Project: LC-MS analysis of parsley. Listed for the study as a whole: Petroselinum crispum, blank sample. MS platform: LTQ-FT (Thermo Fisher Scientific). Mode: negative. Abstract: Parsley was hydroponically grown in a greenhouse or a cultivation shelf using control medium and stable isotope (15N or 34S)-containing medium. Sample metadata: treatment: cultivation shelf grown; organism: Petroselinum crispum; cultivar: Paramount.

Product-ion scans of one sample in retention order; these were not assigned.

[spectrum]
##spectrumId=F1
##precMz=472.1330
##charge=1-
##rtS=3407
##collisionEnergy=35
(145.142, 8)|(163.026, 74)
(164.036, 26)|(289.197, 3)
(307.109, 100)|(308.207, 76)
(325.146, 49)|(326.243, 33)
(427.235, 15)|(428.304, 47)

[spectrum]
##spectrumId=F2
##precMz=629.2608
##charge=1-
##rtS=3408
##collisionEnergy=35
(585.352, 100)

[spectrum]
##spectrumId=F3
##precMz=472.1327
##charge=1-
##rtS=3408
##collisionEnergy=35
(144.946, 6)|(163.028, 70)
(164.064, 22)|(307.124, 100)
(308.207, 55)|(325.149, 52)
(326.142, 32)|(427.264, 23)
(428.185, 21)

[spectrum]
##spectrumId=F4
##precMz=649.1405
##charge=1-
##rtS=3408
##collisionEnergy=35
(417.214, 39)|(439.328, 27)
(471.059, 23)|(546.647, 100)
(547.512, 54)|(563.232, 35)
(569.266, 24)|(604.705, 31)
(605.406, 28)|(631.037, 27)

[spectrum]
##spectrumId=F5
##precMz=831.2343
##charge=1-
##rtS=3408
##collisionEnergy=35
(787.231, 100)

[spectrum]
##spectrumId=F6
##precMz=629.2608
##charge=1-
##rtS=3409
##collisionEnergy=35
(585.366, 100)|(586.347, 67)

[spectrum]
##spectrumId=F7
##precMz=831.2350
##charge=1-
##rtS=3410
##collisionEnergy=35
(787.231, 100)

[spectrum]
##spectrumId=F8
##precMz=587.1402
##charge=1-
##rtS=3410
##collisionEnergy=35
(268.083, 7)|(269.106, 100)
(283.204, 8)|(463.372, 37)
(464.370, 17)|(487.207, 9)
(527.311, 25)|(541.271, 6)
(543.116, 60)|(545.220, 62)

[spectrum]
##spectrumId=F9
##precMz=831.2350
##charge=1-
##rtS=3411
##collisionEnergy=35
(787.290, 100)|(788.348, 10)

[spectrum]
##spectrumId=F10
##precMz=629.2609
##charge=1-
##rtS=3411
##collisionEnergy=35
(585.286, 100)|(586.331, 72)
(611.460, 5)

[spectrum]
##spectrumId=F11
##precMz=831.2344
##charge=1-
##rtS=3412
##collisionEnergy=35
(787.334, 100)

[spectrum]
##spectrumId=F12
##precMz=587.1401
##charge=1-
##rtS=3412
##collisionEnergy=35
(269.107, 100)|(283.173, 8)
(462.265, 7)|(463.351, 32)
(464.406, 10)|(487.302, 16)
(527.294, 21)|(542.579, 9)
(543.275, 20)|(545.197, 62)

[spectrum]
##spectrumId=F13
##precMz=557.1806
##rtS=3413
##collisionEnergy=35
(513.162, 100)

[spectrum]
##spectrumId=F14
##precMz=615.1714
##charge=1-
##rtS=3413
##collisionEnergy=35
(307.276, 17)|(427.211, 47)
(428.213, 19)|(451.201, 24)
(469.215, 84)|(470.236, 35)
(471.221, 100)|(472.178, 28)
(513.222, 27)|(571.302, 16)

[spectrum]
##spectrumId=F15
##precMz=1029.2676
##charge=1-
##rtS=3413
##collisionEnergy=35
(306.235, 60)|(564.450, 100)
(613.456, 58)|(711.711, 49)
(759.619, 27)|(986.479, 93)
(987.431, 99)|(995.647, 55)
(998.571, 44)|(1012.196, 19)

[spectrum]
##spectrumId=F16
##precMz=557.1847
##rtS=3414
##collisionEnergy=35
(513.179, 100)

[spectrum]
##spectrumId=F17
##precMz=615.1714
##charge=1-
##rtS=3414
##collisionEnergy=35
(307.200, 19)|(427.208, 39)
(451.197, 22)|(469.186, 100)
(470.220, 30)|(471.187, 96)
(472.274, 38)|(513.192, 27)
(553.268, 21)|(571.303, 18)

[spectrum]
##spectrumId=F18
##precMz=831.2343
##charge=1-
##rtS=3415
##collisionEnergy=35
(788.290, 100)|(789.303, 45)
(814.654, 3)|(815.577, 5)

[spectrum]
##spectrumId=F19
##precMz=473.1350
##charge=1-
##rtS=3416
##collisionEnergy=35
(163.000, 66)|(164.066, 46)
(307.145, 63)|(308.102, 100)
(309.255, 16)|(325.155, 38)
(326.128, 64)|(327.214, 12)
(428.226, 42)|(429.231, 10)

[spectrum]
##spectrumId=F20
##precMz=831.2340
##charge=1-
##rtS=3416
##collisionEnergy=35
(788.248, 100)|(789.292, 12)

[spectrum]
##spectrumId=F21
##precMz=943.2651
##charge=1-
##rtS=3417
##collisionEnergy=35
(325.361, 23)|(327.377, 24)
(470.961, 33)|(635.325, 31)
(775.607, 24)|(779.258, 100)
(897.135, 23)|(899.433, 77)
(924.526, 41)|(925.239, 44)

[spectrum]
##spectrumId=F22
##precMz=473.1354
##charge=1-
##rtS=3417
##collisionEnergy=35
(163.000, 68)|(163.969, 40)
(307.158, 63)|(308.148, 100)
(309.223, 20)|(325.157, 40)
(326.137, 57)|(327.135, 12)
(428.220, 37)|(429.214, 11)

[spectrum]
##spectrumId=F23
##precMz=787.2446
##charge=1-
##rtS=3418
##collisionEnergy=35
(269.146, 8)|(587.251, 100)
(605.264, 8)

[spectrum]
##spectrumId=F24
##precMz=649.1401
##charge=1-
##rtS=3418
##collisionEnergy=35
(473.536, 25)|(474.348, 32)
(547.419, 48)|(560.654, 24)
(574.374, 25)|(605.412, 29)
(606.314, 100)|(628.402, 43)
(631.263, 90)|(632.246, 48)

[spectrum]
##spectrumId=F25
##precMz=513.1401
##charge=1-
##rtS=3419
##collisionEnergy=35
(162.977, 39)|(325.193, 4)
(349.141, 100)|(411.300, 10)
(469.269, 37)

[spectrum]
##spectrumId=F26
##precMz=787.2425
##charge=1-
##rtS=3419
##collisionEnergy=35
(269.088, 8)|(587.240, 100)
(605.236, 6)

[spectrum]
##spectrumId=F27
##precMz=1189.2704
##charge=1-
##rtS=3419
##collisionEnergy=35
(480.426, 5)|(586.764, 7)
(901.341, 5)|(996.576, 4)
(1102.916, 5)|(1144.334, 8)
(1145.191, 100)|(1145.870, 3)
(1161.899, 5)

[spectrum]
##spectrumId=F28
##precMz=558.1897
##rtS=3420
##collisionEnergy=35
(472.221, 3)|(514.089, 100)

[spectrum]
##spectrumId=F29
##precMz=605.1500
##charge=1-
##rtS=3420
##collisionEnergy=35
(269.095, 100)|(311.101, 3)
(443.251, 7)|(473.218, 35)
(545.254, 21)|(563.303, 39)

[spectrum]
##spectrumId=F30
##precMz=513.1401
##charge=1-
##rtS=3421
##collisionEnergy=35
(163.046, 43)|(325.193, 6)
(349.142, 100)|(411.051, 9)
(469.305, 32)

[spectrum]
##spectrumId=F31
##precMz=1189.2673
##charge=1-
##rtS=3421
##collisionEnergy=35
(585.627, 9)|(891.317, 3)
(992.641, 5)|(1063.507, 4)
(1145.180, 100)|(1156.189, 6)
(1170.692, 6)|(1171.356, 9)

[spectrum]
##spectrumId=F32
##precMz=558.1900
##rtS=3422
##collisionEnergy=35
(514.106, 100)

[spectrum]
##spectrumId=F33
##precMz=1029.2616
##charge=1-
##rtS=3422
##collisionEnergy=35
(597.328, 33)|(659.450, 28)
(705.627, 42)|(789.277, 35)
(867.777, 98)|(897.713, 35)
(926.001, 100)|(985.015, 40)
(986.245, 61)|(998.120, 54)

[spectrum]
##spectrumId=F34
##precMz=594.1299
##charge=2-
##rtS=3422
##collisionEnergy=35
(284.134, 27)|(299.232, 100)
(300.104, 58)|(362.533, 10)
(387.204, 11)|(421.250, 9)
(457.392, 17)|(547.216, 27)
(548.314, 10)|(557.508, 28)

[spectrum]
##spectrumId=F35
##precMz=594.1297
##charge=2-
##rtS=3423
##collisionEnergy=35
(269.103, 13)|(284.143, 32)
(299.230, 100)|(300.165, 31)
(493.345, 10)|(534.540, 13)
(565.453, 18)|(571.871, 16)
(575.499, 13)|(576.425, 19)

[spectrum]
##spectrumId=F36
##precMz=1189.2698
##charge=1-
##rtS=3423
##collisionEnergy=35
(1145.189, 100)|(1146.245, 8)

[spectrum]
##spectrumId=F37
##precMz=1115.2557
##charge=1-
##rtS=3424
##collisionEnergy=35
(445.529, 25)|(582.332, 5)
(601.121, 35)|(807.447, 6)
(865.347, 6)|(1027.226, 100)
(1041.461, 20)|(1070.833, 36)
(1092.759, 5)|(1096.570, 27)

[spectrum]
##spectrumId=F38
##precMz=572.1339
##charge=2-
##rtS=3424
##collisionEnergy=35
(471.175, 43)|(472.200, 11)
(539.089, 21)|(587.226, 19)
(605.225, 100)|(606.293, 17)
(629.265, 9)|(631.209, 6)
(673.200, 26)|(674.324, 6)

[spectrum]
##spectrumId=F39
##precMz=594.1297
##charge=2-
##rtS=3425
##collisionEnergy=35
(299.122, 90)|(300.179, 100)
(387.354, 59)|(407.248, 55)
(414.745, 37)|(550.481, 40)
(572.086, 41)|(573.698, 39)
(576.241, 90)|(580.439, 37)

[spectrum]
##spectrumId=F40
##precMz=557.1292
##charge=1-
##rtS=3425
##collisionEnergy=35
(513.252, 100)

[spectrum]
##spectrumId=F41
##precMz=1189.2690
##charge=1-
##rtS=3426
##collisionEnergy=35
(1145.217, 100)|(1146.294, 12)

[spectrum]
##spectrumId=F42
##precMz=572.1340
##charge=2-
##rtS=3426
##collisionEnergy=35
(471.196, 51)|(472.289, 11)
(495.161, 8)|(539.086, 23)
(587.292, 13)|(605.250, 100)
(606.367, 15)|(629.286, 10)
(631.262, 7)|(673.206, 25)

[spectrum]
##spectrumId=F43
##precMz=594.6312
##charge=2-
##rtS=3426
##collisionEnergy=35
(181.205, 47)|(225.056, 25)
(299.105, 100)|(300.167, 34)
(318.726, 41)|(354.006, 20)
(369.556, 23)|(552.554, 21)
(566.071, 21)|(577.229, 48)

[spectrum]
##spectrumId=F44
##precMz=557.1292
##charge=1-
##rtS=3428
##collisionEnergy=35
(471.257, 3)|(513.180, 100)

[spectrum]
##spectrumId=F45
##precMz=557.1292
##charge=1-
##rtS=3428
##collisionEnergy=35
(472.168, 3)|(513.225, 66)
(514.158, 100)

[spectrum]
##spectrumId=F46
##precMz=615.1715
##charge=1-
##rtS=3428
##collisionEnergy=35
(307.163, 16)|(425.099, 13)
(427.319, 39)|(451.259, 27)
(469.190, 97)|(471.187, 100)
(509.267, 12)|(513.209, 32)
(553.225, 17)|(571.233, 14)

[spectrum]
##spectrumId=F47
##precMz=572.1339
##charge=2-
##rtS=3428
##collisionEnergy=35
(471.159, 34)|(472.237, 12)
(539.107, 27)|(551.108, 6)
(587.346, 12)|(605.241, 100)
(606.224, 30)|(629.206, 9)
(673.072, 28)|(674.099, 13)

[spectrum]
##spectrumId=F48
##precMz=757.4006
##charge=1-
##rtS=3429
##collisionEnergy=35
(713.550, 100)

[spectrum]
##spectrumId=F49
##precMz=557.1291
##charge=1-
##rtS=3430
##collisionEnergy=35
(513.180, 76)|(514.208, 100)

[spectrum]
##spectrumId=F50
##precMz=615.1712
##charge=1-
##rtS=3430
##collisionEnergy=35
(307.118, 23)|(325.258, 11)
(425.215, 12)|(427.240, 45)
(451.252, 24)|(469.264, 100)
(471.282, 92)|(509.347, 16)
(513.265, 28)|(553.342, 23)

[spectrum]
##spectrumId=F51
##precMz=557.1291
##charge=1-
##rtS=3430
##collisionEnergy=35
(167.963, 7)|(301.233, 5)
(349.113, 5)|(471.378, 8)
(499.343, 9)|(513.380, 12)
(514.719, 51)|(515.332, 100)
(517.424, 9)|(541.377, 7)

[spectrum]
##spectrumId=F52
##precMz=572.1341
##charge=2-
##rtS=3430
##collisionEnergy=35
(471.155, 41)|(472.259, 14)
(495.173, 8)|(539.099, 34)
(551.311, 10)|(587.275, 15)
(605.234, 100)|(606.263, 33)
(629.272, 9)|(673.128, 30)

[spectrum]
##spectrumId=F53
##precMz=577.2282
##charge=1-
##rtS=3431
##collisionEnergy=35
(174.866, 30)|(233.008, 11)
(423.326, 46)|(429.404, 10)
(459.321, 17)|(517.164, 81)
(531.264, 19)|(533.325, 38)
(541.080, 10)|(559.294, 100)

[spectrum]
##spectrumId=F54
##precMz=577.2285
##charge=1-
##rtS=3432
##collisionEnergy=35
(174.974, 29)|(187.168, 8)
(214.940, 9)|(405.426, 14)
(423.291, 18)|(459.433, 18)
(515.722, 7)|(517.137, 58)
(531.357, 8)|(559.364, 100)

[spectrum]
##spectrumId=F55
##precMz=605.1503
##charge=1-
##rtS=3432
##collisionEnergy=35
(269.077, 100)|(311.040, 5)
(443.233, 4)|(473.238, 32)
(545.227, 17)|(563.242, 48)

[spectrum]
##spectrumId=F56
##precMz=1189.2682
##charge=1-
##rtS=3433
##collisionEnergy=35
(1146.213, 100)|(1147.200, 7)

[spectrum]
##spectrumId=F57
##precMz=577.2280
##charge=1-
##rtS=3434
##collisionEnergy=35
(175.051, 26)|(406.115, 11)
(423.277, 35)|(424.309, 16)
(459.485, 19)|(517.058, 39)
(518.529, 21)|(534.174, 13)
(559.332, 100)|(560.379, 69)

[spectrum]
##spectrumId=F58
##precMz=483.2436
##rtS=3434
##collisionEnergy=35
(437.339, 100)

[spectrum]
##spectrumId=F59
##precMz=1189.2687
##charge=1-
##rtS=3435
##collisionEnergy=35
(1145.002, 5)|(1146.210, 100)
(1147.508, 4)

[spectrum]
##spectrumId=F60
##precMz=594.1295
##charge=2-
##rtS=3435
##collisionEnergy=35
(270.991, 17)|(439.212, 19)
(461.590, 14)|(509.147, 16)
(548.441, 14)|(551.502, 19)
(572.647, 100)|(576.431, 16)
(577.352, 35)|(580.513, 18)
